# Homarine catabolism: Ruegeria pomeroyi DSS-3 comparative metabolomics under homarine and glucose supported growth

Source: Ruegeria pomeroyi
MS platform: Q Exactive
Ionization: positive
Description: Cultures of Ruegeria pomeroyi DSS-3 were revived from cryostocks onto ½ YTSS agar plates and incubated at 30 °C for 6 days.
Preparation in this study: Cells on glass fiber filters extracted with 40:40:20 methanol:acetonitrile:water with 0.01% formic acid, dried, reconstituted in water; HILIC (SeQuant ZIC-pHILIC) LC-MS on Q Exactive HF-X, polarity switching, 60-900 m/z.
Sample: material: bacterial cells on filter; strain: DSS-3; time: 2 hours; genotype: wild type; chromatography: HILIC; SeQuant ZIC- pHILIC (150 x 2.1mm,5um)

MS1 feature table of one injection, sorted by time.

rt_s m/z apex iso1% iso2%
932 166.1389 3.7e4 - -
932 218.9364 2.8e4 - -
934 166.1355 1.1e5 - -
934 226.1590 1.7e4 - -
934 106.0529 1.6e4 - -
935 131.1180 1.9e4 - -
936 149.1031 1.8e4 - -
937 134.0934 2.8e4 - -
938 300.9765 3.9e4 18 -
938 178.0580 1.9e4 - -
941 750.2943 5.4e4 39 -
943 298.9090 1.8e4 - -
944 62.9825 1.2e5 - -
944 61.0422 2.0e4 - -
945 149.1121 5.3e4 - -
947 111.0920 1.9e5 - -
947 91.0507 1.4e5 - -
947 103.0870 1.4e5 - -
947 69.0454 1.4e5 - -
947 117.0661 1.2e5 - -
947 87.0558 1.2e5 - -
947 176.1394 1.2e5 - -
947 102.0666 1.1e5 - -
947 85.0766 1.0e5 - -
947 117.1025 1.0e5 - -
947 89.0715 1.0e5 - -
947 115.0869 9.2e4 - -
947 245.0953 8.8e4 - -
947 210.0583 7.8e4 - -
947 124.0871 7.8e4 - -
947 126.0663 7.7e4 - -
947 100.0873 7.2e4 - -
947 89.0351 7.2e4 - -
947 127.0867 7.1e4 - -
947 76.0763 6.9e4 - -
947 112.0872 6.9e4 - -
947 114.0665 6.6e4 - -
947 128.0820 6.4e4 - -
947 100.0510 6.1e4 - -
947 154.0974 4.9e4 - -
947 131.0816 4.8e4 - -
947 146.0928 4.5e4 - -
947 145.0972 4.3e4 - -
947 103.0507 4.3e4 - -
947 99.0921 4.3e4 - -
947 136.0870 4.1e4 - -
947 147.0765 3.6e4 - -
947 170.0269 3.6e4 - -
947 109.0764 3.5e4 - -
947 119.0825 3.1e4 - -
947 127.0503 2.7e4 - -
947 150.1026 2.7e4 - -
947 132.0769 2.4e4 - -
947 138.0549 2.4e4 - -
947 151.0966 2.0e4 - -
947 133.0608 1.8e4 - -
947 85.0402 1.8e4 - -
947 147.9836 1.8e4 - -
947 278.8615 1.7e4 - -
947 246.0209 1.7e4 - -
947 221.0077 1.7e4 - -
949 220.9253 3.8e4 - -
949 221.0232 1.6e4 - -
950 124.0413 9.2e4 - -
950 140.9591 2.9e4 - -
950 223.9545 2.0e4 - -
952 105.0427 7.1e4 - -
952 168.9460 3.3e4 - -
952 161.9988 2.8e4 - -
952 166.0708 2.0e4 - -
954 278.9030 3.3e4 - -
954 256.2270 1.9e4 - -
955 300.8851 1.7e4 - -
960 318.1120 1.8e4 - -
962 88.0762 1.2e5 - -
962 112.0621 5.8e4 - -
962 96.0561 3.3e4 - -
962 217.9501 2.5e4 - -
962 120.0558 2.3e4 - -
962 86.0970 2.1e4 - -
963 236.0720 3.0e4 - -
964 859.2836 2.3e4 - -
965 796.2978 1.9e4 - -
965 154.1226 1.9e4 - -
965 240.9183 1.8e4 - -
967 100.0761 1.1e5 - -
968 259.1474 1.7e4 - -
969 141.0004 8.5e4 - -
969 144.1383 2.0e4 - -
970 252.0455 3.2e4 - -
970 316.1882 3.0e4 - -
970 198.9496 2.1e4 - -
970 277.0977 2.0e4 - -
971 164.9300 3.4e4 - -
978 201.9726 1.8e4 - -
979 136.9498 3.2e4 - -
979 203.0066 2.7e4 - -
980 218.8955 2.6e4 - -
982 144.9274 1.3e5 - -
982 78.9563 4.9e4 - -
987 95.0496 4.2e4 - -
987 315.9200 2.1e4 - -
990 226.1801 2.8e4 - -
996 278.9949 2.6e4 - -
996 275.9278 1.7e4 - -
997 234.9177 2.5e4 - -
999 125.0380 1.3e5 5 -
999 879.2498 2.4e4 70 -
999 178.9030 2.1e4 - -
999 160.9014 2.0e4 - -
999 199.0060 1.6e4 - -
1000 857.2697 7.9e4 39 -
1009 169.1223 1.7e4 - -
1010 186.9440 9.6e4 - -
1010 202.9174 1.7e4 - -
1012 239.9641 1.8e4 - -
1013 119.0834 1.8e4 - -
1014 111.0686 1.2e5 - -
1014 204.1342 6.1e4 - -
1014 220.9197 1.9e4 - -
1015 108.0578 1.6e4 - -
1015 654.2254 9.2e4 35 -
1015 676.2078 4.0e4 30 -
1019 240.1317 4.1e4 - -
1023 120.9724 7.7e4 - -
1023 123.0554 4.3e4 - -
1023 258.9164 1.7e4 - -
1026 76.0764 3.9e4 - -
1027 108.0577 1.8e4 - -
1030 91.0296 3.6e4 - -
1033 428.0364 2.0e4 - -
1034 218.9842 2.0e4 - -
1035 133.0972 1.5e5 8 -
1035 105.1107 3.9e4 - -
1037 116.0709 9.9e4 - -
1037 202.9220 7.4e4 - -
1038 115.0869 3.0e4 - -
1040 261.9461 2.6e4 - -
1042 123.0554 4.7e4 - -
1043 152.0917 2.9e4 - -
1046 239.9322 1.9e4 - -
1049 61.0422 2.0e4 - -
1051 226.9364 2.3e4 - -
1053 304.9368 3.1e4 - -
1055 156.0768 8.3e4 - -
1058 62.9825 1.1e5 - -
1060 64.0165 1.6e5 - -
1060 141.0004 7.9e4 - -
1060 158.0772 3.6e4 - -
1060 156.9906 4.9e4 - -
1060 87.0923 3.1e4 - -
1060 179.0352 2.4e4 - -
1062 93.0452 2.0e4 - -
1063 64.0165 1.6e5 - -
1064 100.1125 6.9e4 - -
1065 237.0009 2.2e4 - -
1066 141.1134 7.2e4 - -
1066 143.0484 3.9e4 - -
1068 88.0762 1.1e5 - -
1072 140.0212 4.9e4 - -
1081 228.2321 2.1e4 - -
1083 140.0212 5.0e4 - -
1083 474.8933 2.2e4 - -
1087 100.1125 5.7e4 - -
1090 95.0496 4.4e4 - -
1102 396.9160 3.8e4 - -
1104 400.8874 4.9e4 - -
1109 74.0607 8.8e4 - -
1111 322.9100 3.3e4 - -
1112 73.0403 8.0e4 - -
1112 457.8785 1.7e4 - -
1114 352.2593 2.9e4 - -
1114 401.8866 1.6e4 - -
1115 441.9016 1.9e4 - -
1119 341.9421 1.7e4 - -
1125 122.0715 6.0e4 - -
1125 469.9378 1.7e4 - -
1127 216.0965 1.8e4 - -
1129 269.1251 1.2e5 - -
1130 208.0394 1.7e4 - -
1132 143.0484 3.6e4 - -
1136 391.9605 4.6e4 - -
1136 61.0422 2.4e4 - -
1137 85.0766 9.3e4 - -
1137 103.0870 5.2e4 - -
1140 320.9689 1.7e4 - -
1145 125.0380 1.4e5 - -
1146 95.0496 5.5e4 - -
1146 224.0998 1.7e4 - -
1148 74.0607 8.8e4 - -
1152 244.9329 2.6e4 - -
1155 82.0144 3.7e4 - -
1159 138.9688 1.7e4 - -
1168 95.0496 5.7e4 - -
1169 176.1394 1.9e5 - -
1169 104.1074 1.8e5 - -
1169 272.1426 1.4e5 - -
1169 179.0353 1.2e5 - -
1169 141.1134 7.9e4 - -
1169 85.0766 6.7e4 - -
1169 181.0322 6.6e4 - -
1169 69.0454 6.5e4 - -
1169 101.1078 5.6e4 - -
1169 111.0920 5.5e4 - -
1169 102.0666 5.1e4 - -
1169 112.0872 4.8e4 - -
1169 117.0661 4.8e4 - -
1169 367.0939 4.0e4 - -
1169 286.2487 3.7e4 - -
1169 125.0823 3.7e4 - -
1169 100.0874 3.6e4 - -
1169 89.0351 3.3e4 - -
1169 126.1027 3.3e4 - -
1169 138.0549 2.8e4 - -
1169 230.0845 2.8e4 - -
1169 117.1025 2.5e4 - -
1169 130.9665 2.3e4 - -
1169 131.0817 2.3e4 - -
1169 145.0972 1.8e4 - -
1169 180.1091 1.7e4 - -
1169 129.1024 1.7e4 - -
1170 208.0393 2.0e4 - -
1170 124.0759 2.5e4 - -
1171 77.0426 1.8e5 - -
1171 64.0165 1.5e5 - -
1171 80.0501 1.0e5 - -
1171 105.0427 4.9e4 - -
1171 60.0674 4.0e4 - -
1171 200.0881 1.7e4 - -
1172 61.0485 1.3e5 - -
1173 130.0864 1.1e5 - -
1173 84.0814 4.1e4 - -
1174 100.0761 1.0e5 - -
1176 61.0422 2.2e4 - -
1177 88.0762 1.1e5 - -
1178 102.0342 3.2e4 - -
1182 304.9912 1.7e4 - -
1187 80.0501 7.9e4 - -
1195 95.0496 6.0e4 - -
1198 125.0380 1.4e5 - -
1198 143.0484 4.6e4 - -
1206 216.0951 2.0e4 - -
1207 60.0673 3.5e4 - -
1215 420.3317 1.8e4 - -
1217 135.1017 1.7e4 - -
1217 95.0496 6.8e4 - -
1217 167.0472 2.1e4 - -
1222 138.1051 1.6e4 - -
1224 85.0766 1.4e5 - -
1224 103.0870 1.2e5 - -
1224 60.0674 4.4e4 - -
1224 119.0823 4.2e4 - -
1224 87.0923 2.5e4 - -
1224 126.1028 2.0e4 - -
1225 100.0761 1.1e5 - -
1230 256.2271 1.7e4 - -
1232 174.1125 2.0e4 - -
1233 184.1302 6.7e4 - -
1233 197.1010 2.1e4 - -
1233 133.0609 1.7e4 - -
1234 247.0893 1.9e4 - -
1235 138.1053 4.1e4 - -
1235 187.1316 2.5e4 - -
1235 207.1093 7.6e4 - -
1235 248.1232 3.0e4 - -
1235 229.1171 2.3e4 - -
1235 158.0925 2.0e4 - -
1237 94.0456 8.7e4 - -
1237 138.1053 4.1e4 - -
1237 176.1160 2.4e4 - -
1237 264.1008 1.8e4 - -
1238 140.0212 6.4e4 - -
1239 167.1035 4.0e4 - -
1239 122.0847 3.0e4 - -
1240 229.0911 2.8e4 - -
1241 61.0679 1.9e4 - -
1243 61.0422 3.3e4 - -
1245 222.1125 2.7e4 - -
1250 93.0219 7.2e4 - -
1250 244.1908 2.3e4 - -
1251 75.0560 1.9e5 - -
1251 176.1394 1.8e5 - -
1251 73.0767 1.7e5 - -
1251 272.1427 1.3e5 - -
1251 103.0870 8.2e4 - -
1251 141.1134 7.0e4 - -
1251 162.0087 6.2e4 - -
1251 117.1138 5.6e4 - -
1251 69.0455 5.6e4 - -
1251 101.1078 5.2e4 - -
1251 111.0920 4.9e4 - -
1251 115.0869 4.4e4 - -
1251 145.9856 4.4e4 - -
1251 130.0976 3.7e4 - -
1251 130.9666 3.0e4 - -
1251 138.0550 3.0e4 - -
1251 120.0907 2.8e4 - -
1251 164.0070 2.6e4 - -
1251 61.0616 2.3e4 - -
1251 126.1028 2.2e4 - -
1251 117.1026 2.2e4 - -
1251 147.9837 2.2e4 - -
1251 180.1091 1.9e4 - -
1251 396.3947 1.8e4 - -
1251 149.0822 1.8e4 - -
1251 99.0921 1.8e4 - -
1251 125.1075 1.7e4 - -
1253 259.1475 1.8e4 - -
1255 73.0403 1.1e5 - -
1257 125.0380 1.5e5 5 -
1259 177.0546 1.2e5 - -
1260 143.0484 4.0e4 - -
1266 457.8787 1.7e4 - -
1268 94.0456 9.5e4 - -
1272 143.0484 4.3e4 - -
1273 95.0496 7.7e4 - -
1273 60.0674 3.9e4 - -
1274 420.3319 1.7e4 - -
1277 144.1383 1.7e4 - -
1279 101.0713 1.3e5 - -
1280 95.0245 4.8e4 - -
1282 61.0485 1.5e5 - -
1283 259.9162 2.0e4 - -
1286 60.0673 3.4e4 - -
1288 143.0484 4.3e4 - -
1289 222.9654 3.1e4 - -
1292 179.0353 1.7e4 - -
1293 183.9393 1.7e4 - -
1293 95.0496 7.9e4 - -
1297 119.0830 2.1e4 - -
1297 164.1363 1.8e4 - -
1301 60.0673 3.3e4 - -
1305 123.0554 5.8e4 - -
1308 112.0621 4.1e4 - -
1308 60.0673 3.6e4 - -
1308 86.0970 1.8e4 - -
1308 120.0559 1.7e4 - -
1311 100.0761 1.1e5 - -
1313 75.0560 1.7e5 - -
1313 105.0427 3.3e4 - -
1314 91.0548 2.4e4 - -
1317 92.0374 1.2e5 - -
1319 60.0674 3.8e4 - -
1322 258.9163 1.7e4 - -
1330 112.1124 4.4e4 - -
1330 89.0351 2.4e4 - -
1330 138.0551 1.7e4 - -
1331 255.0975 7.0e4 19 -
1331 195.1225 1.8e4 - -
1334 92.0375 1.2e5 - -
1337 62.9825 1.0e5 - -
1337 150.1027 1.8e4 - -
1340 73.0403 1.4e5 - -
1347 299.9427 1.8e4 - -
1350 223.9450 1.7e4 - -
1354 150.0914 1.7e4 - -
1359 62.9825 9.8e4 - -
1359 140.9591 1.7e4 - -
1361 168.9461 3.0e4 - -
1366 118.1229 3.4e4 - -
1372 240.9567 1.7e4 - -
1375 374.9034 2.3e4 - -
1377 86.0606 8.0e4 - -
1379 297.9601 4.0e4 - -
1379 183.1017 1.7e4 - -
1380 219.9829 2.8e4 - -
1381 274.9943 2.4e4 - -
1384 261.9463 5.6e4 - -
1384 135.1018 1.9e4 - -
1385 268.8934 3.0e4 - -
1386 136.9499 5.3e4 - -
1386 237.0010 4.3e4 - -
1387 181.0309 7.2e4 - -
1388 219.9893 3.0e4 - -
1388 178.9030 2.8e4 - -
1388 237.9874 2.0e4 - -
1389 182.0316 2.2e4 - -
1390 120.9725 1.2e5 - -
1390 165.0707 6.3e4 - -
1390 124.0041 3.3e4 - -
1390 137.9839 1.9e5 - -
1390 203.9558 9.3e4 - -
1390 163.0329 7.7e4 - -
1390 304.9369 5.4e4 - -
1390 153.9578 1.6e4 - -
1391 161.9989 3.6e4 - -
1391 218.9488 1.6e4 - -
1392 122.9700 2.1e4 - -
1392 167.0678 1.9e4 - -
1393 122.0065 1.9e5 16 -
1393 195.9744 1.0e5 20 17
1393 212.9861 5.3e4 - -
1393 239.9642 4.9e4 - -
1393 273.9601 3.2e4 - -
1393 296.9260 1.8e4 - -
1394 197.0086 1.8e5 - -
1394 186.9441 1.1e5 - -
1394 253.9650 2.9e4 - -
1394 219.9709 1.6e4 - -
1395 203.9934 2.0e4 - -
